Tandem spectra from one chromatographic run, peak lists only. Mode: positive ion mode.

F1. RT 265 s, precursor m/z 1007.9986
183.1488;15.6
211.1438;19.5
212.1024;12.5
268.1649;11.7
325.1861;11.4
339.2398;8.3
367.2326;14.5
415.2328;41.6
416.2382;9.5
417.1744;37.6
418.1772;6.4
452.3214;6.7
480.3174;15.4
481.2792;6.1
531.2187;22.9
549.3369;13.8
566.3633;7.1
577.3314;17.0
594.3592;37.7
595.3611;12.9
905.4564;6.6
1007.9980;100.0

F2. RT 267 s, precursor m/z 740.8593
70.0659;6.8
120.0805;4.5
129.1017;5.1
166.0849;9.0
167.0802;6.3
185.0912;11.3
209.0909;5.2
217.1319;23.7
218.1366;4.7
226.1542;19.7
233.0949;22.7
245.1272;13.9
261.0888;9.5
263.1374;100.0
264.1404;15.1
326.1700;7.8
389.2174;7.8
610.8163;11.8
611.3185;8.1
633.3377;7.1
714.3773;10.5
715.3769;5.0

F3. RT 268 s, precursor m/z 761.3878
120.0816;27.1
159.1138;26.1
213.1228;63.1
217.1335;32.0
245.1301;25.8
247.1094;37.0
273.1424;28.5
295.1407;31.8
323.1709;37.6
337.2221;31.5
365.2143;37.9
380.1696;40.6
392.1903;53.5
397.1641;28.3
484.2924;47.3
485.2381;32.8
512.2856;41.7
640.3588;39.3
747.8665;26.4
748.3626;34.0
758.3895;100.0
759.3929;59.5

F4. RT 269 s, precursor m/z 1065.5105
183.1487;18.0
184.1075;8.2
201.1230;11.3
205.0958;7.5
211.1426;26.1
212.1022;53.2
318.1792;8.5
326.1710;7.1
394.2458;6.8
415.2323;100.0
416.2355;24.2
422.2385;17.5
440.2129;6.5
546.2742;8.7
845.4070;19.5
845.9091;17.4
846.4099;9.3
950.9560;66.1
951.4562;61.9
951.9583;35.2
952.4590;18.6
1065.5095;64.9

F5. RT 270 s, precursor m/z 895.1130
120.0801;13.5
187.1058;12.3
266.1232;13.4
268.1658;13.4
295.1381;11.7
302.1479;18.2
323.1701;39.0
367.2322;12.2
392.1915;42.7
393.1935;11.1
395.2306;14.3
410.2018;32.3
416.1923;11.9
476.2591;18.0
491.2597;28.7
526.2669;13.4
543.3101;16.6
594.3590;21.6
640.3636;100.0
641.3674;36.5
673.3332;13.9
685.8218;12.4

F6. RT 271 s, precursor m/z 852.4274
120.0806;25.8
159.1117;21.7
187.1073;20.3
226.1186;20.9
295.1391;33.7
296.1569;20.5
323.1698;59.9
392.1916;100.0
393.1946;19.6
395.2289;29.4
410.2030;55.8
491.2587;29.2
516.7236;28.3
526.2707;27.1
621.7926;41.3
622.2952;27.3
640.3644;88.4
641.3678;34.7
670.2772;29.0
769.3701;27.3
818.9038;37.4
819.4048;33.4

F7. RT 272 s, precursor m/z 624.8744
169.1328;6.2
197.1279;3.9
477.9873;4.0
540.0042;10.1
558.0137;3.3
622.0262;100.0
623.0300;17.5

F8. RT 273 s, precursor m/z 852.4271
120.0806;31.5
159.1119;24.3
226.1170;28.8
295.1392;27.1
296.1609;21.8
323.1702;65.2
392.1909;100.0
393.1938;25.2
395.2275;31.7
410.2023;51.0
491.2599;29.2
516.7258;34.8
526.2693;28.8
621.7924;39.7
622.2938;30.8
640.3639;85.4
641.3674;35.3
670.2754;25.4
673.3361;23.0
769.3666;28.6
818.9022;32.8
819.4043;32.5

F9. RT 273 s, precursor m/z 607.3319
104.0525;10.6
120.0806;21.1
181.0969;5.5
201.1050;17.6
213.1210;6.0
217.1330;14.2
229.0990;18.3
229.1534;100.0
230.1073;6.1
230.1570;15.7
245.1266;12.9
328.1642;6.2
358.1577;5.9
376.1676;45.6
376.2206;12.1
377.1717;11.9
398.2034;10.3
465.2827;6.9
511.2874;36.5
512.2927;7.4
604.3123;23.0
605.3178;11.1

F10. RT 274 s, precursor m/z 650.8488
70.0657;5.7
136.0739;8.6
155.0803;7.6
173.1284;23.5
183.1480;10.6
201.1228;35.0
211.1426;5.8
213.0865;10.6
217.1320;7.8
230.1126;100.0
231.1161;12.2
245.1269;8.8
252.1329;8.1
300.1900;23.9
337.2235;29.0
338.2274;6.8
365.2173;21.0
366.2209;5.0
399.2008;5.5
463.2537;5.3
594.3238;12.5
609.3354;8.8

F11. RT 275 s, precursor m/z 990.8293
147.0755;41.7
234.1074;100.0
323.1716;24.6
347.1916;18.6
372.2234;16.5
392.1917;23.9
410.2025;22.6
434.2230;18.7
491.2606;19.7
516.7250;25.9
621.7932;43.8
622.2968;30.2
670.2734;21.7
818.9017;20.1
884.4195;22.7
884.9216;18.6
957.9553;49.3
958.4589;60.1
958.9586;30.6
959.4570;17.9
987.5336;18.5
990.8282;18.4

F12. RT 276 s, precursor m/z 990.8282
147.0753;40.0
217.0825;15.8
234.1071;100.0
323.1698;28.7
347.1917;17.1
392.1914;35.8
410.2032;24.0
434.2230;23.1
480.2823;16.0
481.2820;15.1
491.2585;18.1
516.7238;21.0
621.7939;34.5
622.2929;24.5
691.3720;16.5
884.4200;24.0
884.9245;21.5
957.9560;43.1
958.4577;49.8
958.9572;33.1
987.5302;18.2
990.8290;16.1

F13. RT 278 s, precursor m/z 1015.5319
226.1173;20.9
372.2225;100.0
395.2290;16.7
526.2648;17.1
568.3427;26.2
572.2393;78.5
572.7424;51.0
573.2405;19.9
620.7648;20.4
663.3102;21.8
673.3370;18.0
677.3081;84.8
677.8096;69.1
678.3107;32.5
678.3968;19.6
781.3082;26.0
902.1717;42.5
902.5037;58.4
902.8392;41.2
903.1749;28.8
1013.4703;16.0
1015.5298;94.7

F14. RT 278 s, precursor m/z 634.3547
86.0977;14.1
119.0484;5.4
120.0802;8.2
129.1002;8.8
136.0745;100.0
137.0774;9.0
175.1180;11.9
213.1259;8.0
217.1322;11.7
245.1241;5.4
247.1088;10.5
249.1584;36.6
250.1636;5.4
263.1376;11.1
277.1519;15.1
278.1574;5.8
334.1763;13.8
335.1808;6.0
469.2477;8.6
529.3492;13.5
632.3282;11.1
634.3563;5.9

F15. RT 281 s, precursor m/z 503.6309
86.0971;9.4
91.0547;3.4
119.0494;3.4
120.0799;3.2
136.0751;100.0
137.0783;8.2
193.0959;17.8
215.1398;4.1
221.0915;5.2
249.1585;14.6
250.1611;3.9
253.1647;5.5
258.1065;3.3
277.1545;6.0
334.1758;5.6
371.1912;4.0
416.2953;4.0

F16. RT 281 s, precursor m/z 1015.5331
226.1180;35.3
296.1593;19.7
372.2231;100.0
395.2278;26.1
526.2650;18.9
568.3391;36.7
572.2437;81.9
572.7441;37.1
573.2435;26.2
663.3137;25.6
673.3361;18.8
677.3090;95.3
677.8139;53.3
678.3156;37.8
678.3945;27.4
781.3090;22.1
902.1668;23.4
902.5043;62.9
902.8356;33.9
903.1762;29.1
1013.9739;20.9
1015.5302;41.3

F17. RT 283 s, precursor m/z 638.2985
70.0662;4.2
104.0533;10.8
120.0806;16.8
201.1049;15.3
217.1329;10.7
229.1004;15.4
245.1268;9.4
263.1378;100.0
264.1407;17.3
328.1638;3.4
358.1587;8.0
376.1676;39.2
377.1718;7.5
410.2057;12.5
411.2087;3.6
473.2185;3.6
507.2567;4.2
638.3000;23.4

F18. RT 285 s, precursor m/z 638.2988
70.0670;6.8
104.0539;12.1
120.0790;17.9
129.1012;6.0
136.0740;7.3
201.1050;16.9
213.1218;6.7
217.1331;8.1
218.1378;3.9
226.1199;3.5
229.0987;17.1
245.1256;11.1
263.1375;100.0
264.1411;19.8
328.1638;6.9
358.1569;5.9
376.1687;34.4
377.1713;9.0
410.2048;7.4
411.2090;3.7
508.2681;4.0
638.2987;26.9

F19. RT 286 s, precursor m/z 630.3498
70.0666;12.2
110.0720;16.2
120.0818;7.0
129.1017;5.9
136.0756;9.8
159.0934;5.2
183.1511;5.3
187.1066;30.6
188.1110;6.8
215.1014;7.3
229.1529;100.0
230.1539;10.9
251.1489;10.0
263.1391;13.9
344.1514;5.4
360.1895;20.8
361.1923;5.2
365.1890;5.0
458.1872;8.8
494.2393;7.6
571.2756;6.4
607.3184;5.6

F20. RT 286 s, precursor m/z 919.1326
116.0698;38.8
136.0748;27.8
197.1278;33.3
201.1237;34.7
219.1332;69.0
295.1408;29.2
296.1561;31.4
323.1700;75.3
360.1919;29.1
392.1942;100.0
395.2276;27.9
410.2026;75.1
491.2579;48.0
516.7252;43.6
621.7964;58.5
622.2946;39.7
670.2756;29.2
818.8989;40.4
819.4034;34.8
840.4804;43.3
884.4211;52.7
884.9243;43.4

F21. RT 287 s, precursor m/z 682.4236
70.0659;21.4
86.0965;65.7
183.1479;54.7
185.1637;100.0
197.1282;24.1
211.1434;57.3
213.1579;57.8
231.1691;81.8
245.1277;26.8
358.2104;20.1
376.2176;20.5
404.7263;32.2
405.2291;21.1
441.3043;25.0
448.2786;26.8
461.2669;29.0
461.7675;20.5
462.2771;32.0
510.7997;66.1
511.3003;56.0
567.3441;39.4
567.8431;26.5

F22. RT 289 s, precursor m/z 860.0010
169.1325;51.8
197.1273;40.5
211.1432;27.0
230.1125;56.5
231.1693;33.7
240.0971;26.7
258.1073;70.3
310.2116;21.1
338.1332;21.4
437.2030;30.1
441.3062;33.3
454.2276;20.6
559.3264;20.5
567.3102;21.5
615.8676;32.9
616.3694;24.1
730.9485;49.2
731.4518;41.4
850.4945;35.1
850.9966;35.6
851.4983;20.9
860.0004;100.0

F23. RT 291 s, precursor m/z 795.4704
86.0965;19.0
169.1328;17.9
183.1489;31.7
199.1068;33.7
209.0911;26.6
211.1431;37.7
227.1014;32.0
231.1696;62.6
280.1652;46.4
308.1600;23.1
324.2283;20.4
326.1697;35.7
393.2486;29.9
421.2430;21.7
439.2531;33.0
441.3063;39.2
478.2642;20.6
566.3176;19.7
680.3903;28.0
680.8931;20.6
736.9335;24.0
795.4706;100.0

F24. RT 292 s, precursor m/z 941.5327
136.0752;35.7
169.1329;10.0
181.0965;24.2
197.1276;12.5
211.1433;12.5
231.1695;14.5
275.1021;11.0
292.1278;70.0
293.1309;10.9
421.1707;56.7
422.1737;12.5
441.3061;24.0
615.8689;11.4
617.2915;12.3
730.3745;18.4
730.9493;18.4
731.4512;17.0
825.9505;15.8
826.4519;15.3
882.4918;12.4
882.9943;12.2
941.5328;100.0

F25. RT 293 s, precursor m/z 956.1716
101.0696;13.5
136.0749;51.6
183.1496;20.7
226.1160;14.6
268.1639;12.5
292.1279;20.3
389.1857;17.3
464.7523;43.5
465.2535;17.1
521.7776;13.2
530.3418;16.2
649.3355;12.8
701.8464;12.9
907.4831;16.3
928.4994;47.5
929.4982;23.6
952.0222;34.1
952.5253;93.5
953.0273;70.6
953.5256;34.6
954.0266;14.7
956.1699;100.0

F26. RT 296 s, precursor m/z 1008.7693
86.0957;43.2
120.0807;55.6
136.0760;98.4
183.1451;39.7
211.1442;69.5
215.1393;45.4
226.1180;80.6
243.1057;43.3
244.0911;89.8
244.1278;40.8
249.1595;55.7
277.1534;64.1
292.1277;90.5
341.1821;85.6
357.1776;47.2
405.2128;100.0
485.2286;44.3
761.4302;50.6
761.9243;39.5
825.4531;36.0
964.0189;40.0
964.5181;47.5

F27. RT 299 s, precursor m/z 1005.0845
136.0746;46.6
183.1485;14.3
199.1790;20.7
211.1433;14.6
227.1749;34.1
244.0924;17.2
258.1076;22.2
292.1279;42.2
342.2382;43.9
390.2376;20.1
405.2126;16.1
421.1687;35.7
518.2958;25.5
534.2524;18.2
647.3359;54.9
648.3394;16.7
681.4143;17.5
681.9200;16.5
843.4583;14.7
956.5389;15.3
995.5962;16.9
1005.0823;100.0

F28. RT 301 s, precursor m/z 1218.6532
116.0705;16.4
226.1185;20.5
227.1027;22.7
244.1290;16.0
296.1952;16.6
340.1605;10.6
342.1800;23.9
427.2696;12.4
455.2631;46.3
456.2669;13.9
472.2895;14.4
494.2704;9.9
555.3245;13.2
583.3213;100.0
584.3245;34.6
638.3493;23.4
682.3856;11.0
698.3830;77.6
699.3840;27.2
933.5317;10.1
1032.6051;25.9
1033.6061;14.0

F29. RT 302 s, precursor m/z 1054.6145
136.0749;13.5
199.1795;10.2
227.1742;19.5
258.1074;9.1
292.1277;21.0
390.2370;10.7
421.1702;20.1
441.3050;20.9
518.2951;15.5
534.2539;11.3
619.3419;8.4
647.3369;44.4
648.3407;16.3
730.9495;7.7
731.4506;6.3
843.4568;8.7
939.0326;11.3
939.5345;11.9
956.5411;11.1
995.5737;8.3
996.0766;8.9
1054.6146;100.0

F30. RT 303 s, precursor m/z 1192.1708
226.1186;12.7
227.1019;11.8
244.1284;10.5
340.1588;9.3
342.1758;7.6
453.2441;10.1
455.2627;15.5
555.3293;6.2
583.3205;54.7
584.3241;14.5
635.3495;10.5
636.3450;6.2
638.3499;7.8
653.3588;34.4
654.3596;12.3
698.3842;100.0
699.3866;38.7
700.3913;9.1
797.4509;6.7
1032.6036;12.5
1033.5973;7.2
1054.6122;6.4

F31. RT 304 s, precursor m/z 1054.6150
136.0749;16.5
199.1796;12.8
227.1743;24.4
258.1067;11.5
292.1277;27.1
390.2370;13.5
407.2645;8.6
421.1696;26.4
441.3051;23.6
518.2956;18.2
534.2536;13.3
619.3416;10.9
647.3369;49.9
648.3404;18.2
730.9495;8.3
843.4559;9.9
939.0323;12.7
939.5331;12.8
956.5411;13.2
995.5736;10.1
996.0756;10.0
1054.6146;100.0

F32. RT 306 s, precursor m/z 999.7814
86.0968;60.7
120.0799;89.7
129.1011;51.8
136.0741;100.0
169.1322;84.1
197.1263;62.8
231.1684;84.9
240.1308;52.5
292.1286;63.3
328.1956;60.6
364.2317;48.8
372.2222;82.3
421.1696;52.3
427.2644;51.2
441.3033;55.2
678.0579;56.5
678.3936;76.5
678.7272;55.1
731.4477;59.4
936.4754;48.5
993.0208;48.4
993.5237;56.8

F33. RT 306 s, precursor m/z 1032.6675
120.0801;43.9
216.0954;19.3
226.1177;21.0
295.1371;26.9
295.1723;19.0
296.1573;18.7
323.1674;55.3
392.1899;86.1
393.1916;18.1
395.2257;29.3
410.2006;49.6
491.2552;36.9
509.2683;22.4
526.2653;34.9
635.8489;25.4
636.3500;20.7
640.3598;100.0
641.3642;29.6
673.3325;22.1
991.4921;20.6
991.9951;27.4
992.4959;18.2

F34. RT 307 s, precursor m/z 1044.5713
120.0795;9.6
136.0741;6.6
169.1313;7.0
197.1261;7.6
231.1673;7.3
244.1263;23.4
245.1262;5.8
341.1783;100.0
342.1810;15.4
395.2227;6.5
441.3017;7.2
524.3155;5.6
526.2611;5.2
623.3801;7.0
640.6691;6.0
641.0034;5.4
673.3293;5.8
730.9414;7.9
731.4445;6.0
905.4681;7.4
905.8030;7.0
960.5006;4.9

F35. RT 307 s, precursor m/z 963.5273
86.0960;70.1
120.0791;100.0
129.1006;45.8
136.0750;87.4
169.1317;68.4
183.1476;49.4
197.1257;71.3
211.1404;69.7
226.1178;48.2
231.1688;76.5
258.1049;43.1
260.1573;43.9
292.1264;56.3
299.2050;41.2
392.1859;52.3
410.1972;51.0
455.2550;43.3
470.2917;60.6
583.3152;46.4
640.3587;48.7
928.4866;43.4
928.9853;48.1

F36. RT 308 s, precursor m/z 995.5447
86.0965;50.1
120.0799;64.6
136.0740;80.1
169.1323;75.8
197.1257;62.7
211.1423;53.2
231.1693;100.0
258.1061;54.6
292.1266;49.7
328.1955;59.6
372.2216;43.3
421.1667;43.1
427.2639;73.1
441.3032;64.7
730.9466;51.3
731.4443;51.7
840.4344;44.4
862.9451;41.1
936.4850;43.5
992.5157;61.6
993.0135;51.9
993.5214;40.3

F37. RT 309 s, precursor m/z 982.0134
86.0957;19.2
110.0701;9.6
120.0796;17.5
129.1020;13.2
136.0745;10.4
183.1472;29.9
187.1428;17.9
211.1430;34.9
215.1369;13.7
217.1316;12.5
226.1162;15.4
245.1271;14.4
245.1850;11.3
342.2351;100.0
343.2390;19.2
372.2213;17.5
389.1830;9.7
395.2251;11.1
633.3011;9.4
678.0590;10.0
678.3947;13.7
678.7277;9.3

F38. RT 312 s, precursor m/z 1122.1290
86.0971;50.9
120.0803;72.8
136.0745;75.2
169.1320;90.6
185.1647;48.1
197.1266;100.0
213.1593;60.6
231.1686;88.8
292.1291;61.5
310.2121;85.6
421.1709;69.3
441.3047;95.3
640.3627;64.2
730.9456;91.6
731.4501;84.2
743.7390;52.1
744.0785;58.2
744.4097;48.2
830.7922;49.4
1008.5381;60.1
1008.8732;64.3
1094.6624;61.7

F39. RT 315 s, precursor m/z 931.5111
136.0751;43.8
143.1171;76.4
169.1329;39.7
171.1122;42.7
231.1694;98.5
233.1271;53.4
261.1221;41.9
441.3060;39.0
613.8002;47.7
649.3198;100.0
649.8209;67.8
722.8530;56.6
723.3533;44.0
734.3705;42.6
734.8740;32.9
779.3948;58.9
779.8958;51.9
835.9365;44.3
836.4373;41.3
864.4472;37.3
864.9473;34.0
921.5043;38.9

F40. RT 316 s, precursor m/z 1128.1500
211.1430;12.9
233.1635;24.7
258.1071;16.8
261.1587;77.4
262.1617;13.5
292.1284;20.3
374.2433;66.9
375.2458;15.3
405.2111;18.9
421.1695;24.0
441.3051;43.0
442.3089;12.2
509.3106;14.2
534.2535;13.6
537.3054;23.8
665.3640;24.7
794.4064;59.3
795.4097;25.6
1013.0692;13.6
1094.6694;13.2
1103.6105;12.6
1128.1505;100.0

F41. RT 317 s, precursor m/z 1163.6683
226.1169;25.9
227.1019;23.5
244.1270;19.8
332.1954;21.7
340.1613;30.7
342.1802;22.4
453.2459;16.6
455.2650;34.5
583.3219;87.8
584.3240;31.8
638.3465;24.4
698.3833;100.0
699.3879;38.5
865.4445;15.9
867.9601;28.5
868.4612;28.0
868.9652;15.5
871.4670;16.1
876.4913;17.1
876.9837;17.7
1032.6046;46.8
1033.6082;26.8

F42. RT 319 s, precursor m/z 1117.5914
120.0788;16.0
187.1443;10.6
197.1279;14.4
212.1392;10.0
215.1388;11.9
226.1186;9.3
231.1691;11.1
313.1519;10.3
323.1701;39.9
360.1901;47.1
361.1939;11.9
392.1920;44.2
395.2267;12.2
410.2025;38.6
491.2587;35.7
509.2708;12.6
526.2684;13.3
543.3089;17.9
640.3641;100.0
641.3650;31.0
673.3353;14.6
787.4346;9.4

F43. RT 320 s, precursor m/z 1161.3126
226.1172;40.8
227.1016;32.8
244.1284;22.9
245.1276;19.5
296.1967;17.2
340.1609;45.8
342.1796;35.0
409.2445;21.2
453.2444;21.6
455.2641;50.4
583.3223;94.9
584.3243;39.0
601.3326;97.4
602.3374;28.7
638.3515;47.0
698.3863;100.0
699.3868;45.2
867.9625;28.0
868.4633;26.3
871.4703;16.8
1032.6036;64.8
1033.6077;37.8

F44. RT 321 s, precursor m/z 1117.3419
120.0803;23.9
169.1318;12.6
187.1079;17.2
187.1421;14.0
197.1268;20.1
215.1379;18.4
310.2123;13.9
323.1712;41.5
326.1713;14.3
360.1922;39.0
392.1912;44.6
393.1936;14.1
395.2299;19.0
410.2008;34.3
475.2217;12.0
491.2595;39.3
509.2694;13.9
526.2706;17.7
543.3089;22.1
640.3651;100.0
641.3646;34.7
673.3335;14.2

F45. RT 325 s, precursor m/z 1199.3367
226.1177;23.5
227.1011;17.1
244.1270;20.0
340.1603;29.3
342.1781;22.7
409.2397;11.7
453.2415;13.7
455.2656;30.0
456.2674;11.6
555.3292;11.3
583.3211;73.9
584.3240;25.6
620.3373;14.5
638.3508;29.0
698.3848;100.0
699.3878;36.8
924.5004;19.6
925.0008;17.9
925.5054;12.4
984.5540;13.7
1032.6042;33.4
1033.6074;19.3

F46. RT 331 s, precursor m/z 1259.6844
226.1173;14.2
227.1011;15.9
244.1282;13.4
340.1607;14.4
342.1788;14.0
365.2195;10.0
383.2268;21.3
411.2229;63.3
412.2238;14.5
453.2419;9.8
455.2623;23.6
574.2860;49.0
575.2858;11.5
583.3207;56.3
584.3229;18.1
609.3393;18.0
638.3482;12.7
698.3857;100.0
699.3852;36.3
933.5349;9.8
1032.6050;26.1
1033.6069;18.2

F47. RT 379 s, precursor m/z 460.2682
107.0859;15.2
119.0847;100.0
120.0880;18.3
129.0529;9.1
135.0798;54.5
136.0882;5.9
147.0672;4.8
281.1367;5.9
415.2139;4.3

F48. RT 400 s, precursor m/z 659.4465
110.0714;12.1
156.0759;100.0
157.0783;7.7
183.1484;16.3
269.1602;4.2
366.2117;28.7
391.2929;9.5
423.2412;5.7
476.3843;5.6
659.4496;61.9

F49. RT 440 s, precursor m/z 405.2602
142.0584;3.0
155.0663;2.8
283.2624;13.0
284.2675;5.8
405.2605;100.0

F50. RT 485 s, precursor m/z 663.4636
622.0234;9.2
663.4640;100.0

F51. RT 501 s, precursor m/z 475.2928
175.0155;5.4
251.0463;83.1
252.0496;13.1
307.1078;100.0
308.1109;18.8
363.1716;81.3
364.1763;20.8
419.2343;9.1

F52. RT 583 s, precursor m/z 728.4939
313.1958;3.8
389.2519;4.3
447.2895;4.6
679.4503;3.8
728.4949;100.0

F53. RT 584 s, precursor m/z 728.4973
505.3335;3.1
728.4975;100.0

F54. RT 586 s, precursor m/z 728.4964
337.1050;7.1
447.2850;5.5
728.4937;100.0

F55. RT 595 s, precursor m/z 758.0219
117.0914;4.6
175.1319;4.3
184.0718;5.2
184.8898;4.9
621.4227;6.9
755.4501;7.5
756.5132;5.3
758.0170;100.0

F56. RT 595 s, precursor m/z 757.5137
157.1018;2.4
184.0737;4.1
389.2438;3.2
447.2899;2.4
621.4199;4.2
755.4429;5.6
757.5184;100.0

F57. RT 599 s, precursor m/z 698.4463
675.4564;4.4
698.4497;100.0

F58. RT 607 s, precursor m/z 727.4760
87.0440;11.1
203.1274;5.7
417.2468;5.2
704.4799;5.4
704.9647;6.1
727.4711;100.0

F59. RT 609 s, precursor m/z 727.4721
341.1957;4.0
475.2835;4.1
704.4620;6.4
704.9647;3.5
727.4725;100.0

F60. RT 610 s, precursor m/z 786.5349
117.0899;2.4
184.0726;5.6
284.8109;2.1
389.2528;3.5
447.2885;3.5
621.4115;2.9
786.5363;100.0

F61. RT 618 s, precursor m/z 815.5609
175.1315;2.1
186.1244;3.5
389.2477;3.3
447.2966;3.5
505.3380;3.2
506.3478;2.4
563.3734;2.2
679.4589;2.5
815.5585;100.0

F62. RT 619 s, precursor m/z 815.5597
117.0892;2.2
157.1053;1.5
157.1213;1.7
175.1357;3.0
186.1258;2.4
284.8168;1.8
313.1983;1.5
337.1018;2.5
389.2462;1.7
447.2911;2.6
448.2903;1.8
505.3294;3.5
563.3777;4.5
621.4150;2.6
622.4193;1.5
679.4456;1.7
737.5056;2.9
796.5555;2.1
815.5592;100.0

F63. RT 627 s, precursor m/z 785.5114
87.0455;4.4
184.0753;3.7
190.9072;2.8
284.8132;2.2
417.2531;3.5
475.2872;3.1
533.3266;2.1
534.3286;2.2
591.3721;2.8
649.4149;2.9
763.0095;2.9
765.5034;2.7
785.5137;100.0

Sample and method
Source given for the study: food metagenome
Mass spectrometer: maXis
Material: Cheese_cow_semi_hard_or_soft
Extract: ethanol-water (19:1)
Method: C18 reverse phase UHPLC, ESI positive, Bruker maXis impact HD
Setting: solid material, frozen
Dataset: GFOP - Food - Beverage - Data set 1
MassIVE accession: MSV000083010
